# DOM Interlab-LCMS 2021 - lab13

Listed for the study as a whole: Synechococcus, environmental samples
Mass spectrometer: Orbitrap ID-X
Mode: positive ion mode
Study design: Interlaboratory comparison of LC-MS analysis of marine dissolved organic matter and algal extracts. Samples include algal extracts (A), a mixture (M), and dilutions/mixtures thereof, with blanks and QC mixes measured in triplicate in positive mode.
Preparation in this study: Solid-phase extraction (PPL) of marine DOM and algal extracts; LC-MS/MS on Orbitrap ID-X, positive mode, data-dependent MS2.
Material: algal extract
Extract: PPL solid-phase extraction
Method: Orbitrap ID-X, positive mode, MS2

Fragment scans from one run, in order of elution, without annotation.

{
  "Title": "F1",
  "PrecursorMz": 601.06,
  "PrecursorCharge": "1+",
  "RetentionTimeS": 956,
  "moz": [560.07,561.08,89.15,133.22,415.67,173.54,601.06,177.29,416.67,371.60,584.02,221.36,169.19],
  "rel_int": [999,484,305,280,239,170,94,76,66,30,28,28,20]
}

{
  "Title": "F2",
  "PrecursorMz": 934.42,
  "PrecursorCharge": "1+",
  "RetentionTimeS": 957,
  "moz": [867.37,173.54,866.37,583.83,313.58,584.84,609.87,934.55,579.96,611.29,367.41,317.91,276.95,252.04],
  "rel_int": [999,565,430,224,113,90,88,77,54,46,43,43,43,42]
}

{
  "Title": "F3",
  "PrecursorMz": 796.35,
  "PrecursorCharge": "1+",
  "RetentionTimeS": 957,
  "moz": [173.55,497.80,173.54,541.83,313.58,323.54,323.16,568.87,213.70,424.36,551.85,305.66,229.07,580.75],
  "rel_int": [999,252,197,194,152,126,113,112,108,106,105,102,101,101]
}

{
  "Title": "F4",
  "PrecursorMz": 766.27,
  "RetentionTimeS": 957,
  "moz": [766.27,173.54,230.48,493.88,497.80,227.42,441.34,318.33,265.13,598.98,427.97,313.58,268.99,255.48],
  "rel_int": [999,423,106,96,96,67,59,59,58,52,50,47,47,46]
}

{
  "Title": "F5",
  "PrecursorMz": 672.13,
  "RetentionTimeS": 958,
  "moz": [233.38,459.74,133.22,89.15,173.54,234.39,313.58,482.93,464.91,173.55,638.10,439.76,177.29,619.57],
  "rel_int": [999,286,240,235,203,116,102,87,72,69,65,57,49,43]
}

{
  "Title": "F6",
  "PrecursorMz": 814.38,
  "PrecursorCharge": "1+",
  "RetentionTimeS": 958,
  "moz": [814.38,313.58,497.80,173.54,314.59,553.05,557.88,498.81,339.59,552.05,554.06,558.89,589.05,239.47],
  "rel_int": [999,173,110,107,98,71,49,42,26,24,21,19,18,18]
}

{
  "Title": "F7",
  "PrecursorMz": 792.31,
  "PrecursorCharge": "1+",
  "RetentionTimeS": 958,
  "moz": [792.31,313.58,495.78,173.55,173.54,314.59,496.79,595.11,319.54,537.84,355.64,88.04,538.84,509.78],
  "rel_int": [999,133,125,93,82,45,38,28,27,27,25,24,20,20]
}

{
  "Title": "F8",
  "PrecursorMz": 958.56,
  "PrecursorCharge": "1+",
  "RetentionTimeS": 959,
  "moz": [173.54,173.55,309.58,756.11,661.02,505.61,251.90,727.88,245.47,389.18,392.92,187.24,229.20,191.66],
  "rel_int": [999,244,187,131,127,127,116,106,103,98,95,92,92,91]
}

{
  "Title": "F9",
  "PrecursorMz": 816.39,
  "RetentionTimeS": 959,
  "moz": [816.39,749.24,173.55,173.53,313.58,816.47,588.05,590.06,314.59,576.24,318.21,279.37,315.59,644.84],
  "rel_int": [999,579,439,173,145,119,116,115,111,98,94,93,90,90]
}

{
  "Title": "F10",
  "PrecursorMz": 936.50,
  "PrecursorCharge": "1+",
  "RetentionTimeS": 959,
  "moz": [936.50,658.00,173.54,659.00,173.55,495.78,682.02,313.58,869.37,739.02,860.98,676.60,418.98,225.00],
  "rel_int": [999,335,282,226,200,180,148,140,126,120,116,102,99,93]
}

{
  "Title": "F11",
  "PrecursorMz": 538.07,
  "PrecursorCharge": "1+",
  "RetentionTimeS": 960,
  "moz": [283.56,282.56,300.61,282.58,299.60,281.57,284.57,301.61],
  "rel_int": [999,849,314,295,266,265,108,37]
}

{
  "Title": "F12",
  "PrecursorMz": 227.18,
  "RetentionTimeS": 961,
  "moz": [91.07,173.54,118.10,173.55,159.12,141.14,162.13,227.40,186.41,165.81,120.09,148.09,117.09,158.07],
  "rel_int": [999,160,110,93,91,61,56,41,37,36,35,34,34,29]
}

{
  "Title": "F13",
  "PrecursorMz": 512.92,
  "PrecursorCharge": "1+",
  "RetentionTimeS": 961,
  "moz": [327.53,89.15,133.22,328.53,177.29,283.46,512.92,495.88,134.22,239.39,496.89,146.85,221.36,173.54],
  "rel_int": [999,935,915,201,198,152,115,60,59,56,53,48,42,40]
}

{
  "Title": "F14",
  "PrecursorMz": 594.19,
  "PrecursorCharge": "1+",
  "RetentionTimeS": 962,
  "moz": [310.62,594.19,309.63,327.66,311.62,328.67,173.55],
  "rel_int": [999,357,344,302,213,81,24]
}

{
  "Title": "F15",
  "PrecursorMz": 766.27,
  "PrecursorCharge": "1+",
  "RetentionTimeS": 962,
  "moz": [497.80,511.79,173.54,498.81,313.58,85.37,512.80,85.48,85.36,85.48,304.17,278.38,302.97,285.96],
  "rel_int": [999,437,412,300,110,107,107,83,82,56,52,48,47,46]
}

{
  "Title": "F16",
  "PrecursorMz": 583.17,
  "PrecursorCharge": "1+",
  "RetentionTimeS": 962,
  "moz": [282.56,538.07,299.60,539.07,281.57,173.54,283.56,283.51,251.45,300.61,339.62,155.26,252.45,113.21],
  "rel_int": [999,704,451,418,356,173,163,157,131,95,37,26,24,24]
}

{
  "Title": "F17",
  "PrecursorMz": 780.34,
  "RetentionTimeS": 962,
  "moz": [713.20,780.34,497.80],
  "rel_int": [999,165,22]
}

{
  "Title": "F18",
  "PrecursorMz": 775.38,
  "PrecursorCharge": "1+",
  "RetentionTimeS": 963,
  "moz": [313.58,339.63,578.09,173.54,579.10,173.55,314.59,340.63,524.95,612.28,545.42,299.14,186.26,419.24],
  "rel_int": [999,756,609,466,419,283,204,113,63,62,62,60,59,59]
}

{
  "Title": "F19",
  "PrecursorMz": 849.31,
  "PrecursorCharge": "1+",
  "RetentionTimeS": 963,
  "moz": [714.21,715.21,173.54,173.55,713.21,313.58,590.07,386.05,237.87,343.60,354.17,608.99,451.44,493.96],
  "rel_int": [999,864,255,202,128,119,112,77,73,71,71,70,70,70]
}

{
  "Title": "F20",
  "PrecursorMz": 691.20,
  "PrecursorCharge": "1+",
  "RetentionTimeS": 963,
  "moz": [482.94,500.96,483.94,501.97,284.58,266.55,216.41,464.91,285.58,465.91,267.55,673.17,95.18,254.54],
  "rel_int": [999,630,381,269,219,165,103,80,41,32,30,28,25,23]
}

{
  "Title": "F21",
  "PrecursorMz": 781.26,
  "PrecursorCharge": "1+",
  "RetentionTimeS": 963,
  "moz": [714.21,715.21,713.20],
  "rel_int": [999,376,41]
}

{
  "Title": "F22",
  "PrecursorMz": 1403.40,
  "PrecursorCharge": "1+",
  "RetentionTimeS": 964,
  "moz": [714.21,173.54,713.20,715.21,715.15,313.11,323.60,553.68,1001.12,244.37,777.51,203.69,256.00,257.53],
  "rel_int": [999,781,589,583,52,47,42,39,39,36,36,36,36,36]
}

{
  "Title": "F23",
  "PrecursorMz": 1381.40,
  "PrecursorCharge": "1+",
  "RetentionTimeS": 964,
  "moz": [482.93,500.96,483.94,501.97,173.55,173.53,284.58,216.41,266.55,173.52,464.91,465.91,173.56,285.58],
  "rel_int": [999,834,827,460,419,263,126,118,105,82,80,74,72,65]
}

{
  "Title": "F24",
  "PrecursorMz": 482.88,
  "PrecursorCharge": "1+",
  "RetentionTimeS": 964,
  "moz": [283.46,89.15,133.22,177.29,482.94,173.54,284.46,465.84,482.88,130.22,239.39,195.32,284.58,90.15],
  "rel_int": [999,599,479,169,152,115,114,54,52,46,43,36,27,26]
}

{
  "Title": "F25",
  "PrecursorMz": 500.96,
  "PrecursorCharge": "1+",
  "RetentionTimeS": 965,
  "moz": [482.94,483.94,266.55,284.58,500.96,216.41,464.91,173.54,83.17,81.15,95.18,89.15,146.85,146.86],
  "rel_int": [999,396,274,255,250,151,84,78,74,60,56,50,49,47]
}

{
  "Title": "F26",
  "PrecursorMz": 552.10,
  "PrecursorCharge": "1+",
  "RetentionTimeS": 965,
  "moz": [295.60,282.56,296.59,313.63,552.18,552.10,173.54,296.61,314.64,535.99,297.59,283.56,552.06,202.30],
  "rel_int": [999,787,726,679,557,466,351,253,191,142,134,120,63,57]
}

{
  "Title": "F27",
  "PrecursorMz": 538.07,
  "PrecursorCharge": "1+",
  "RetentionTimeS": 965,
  "moz": [282.56,299.60,281.57,538.07,283.56,300.61],
  "rel_int": [999,318,309,238,206,76]
}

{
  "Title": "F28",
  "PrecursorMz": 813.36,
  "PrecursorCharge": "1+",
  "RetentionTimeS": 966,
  "moz": [313.58,552.05,314.59,813.37,553.06,539.82,173.55,239.47,540.83,588.05,465.71,95.18,657.05,109.21],
  "rel_int": [999,353,264,243,234,158,86,66,59,56,49,41,24,23]
}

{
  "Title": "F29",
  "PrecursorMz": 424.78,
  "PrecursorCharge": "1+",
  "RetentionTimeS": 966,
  "moz": [239.39,89.15,133.22,195.32,407.74,240.39,177.29,424.62,173.54,146.85,357.50,130.22,151.25,146.84],
  "rel_int": [999,557,414,111,102,89,75,47,40,36,32,30,26,25]
}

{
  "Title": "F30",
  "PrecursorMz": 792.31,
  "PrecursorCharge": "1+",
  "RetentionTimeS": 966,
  "moz": [792.31,495.78,173.54,313.58,537.84,319.54,496.79,538.84,609.43,175.02,88.04,451.16,530.99,623.01],
  "rel_int": [999,124,75,35,34,29,27,25,20,19,19,19,19,19]
}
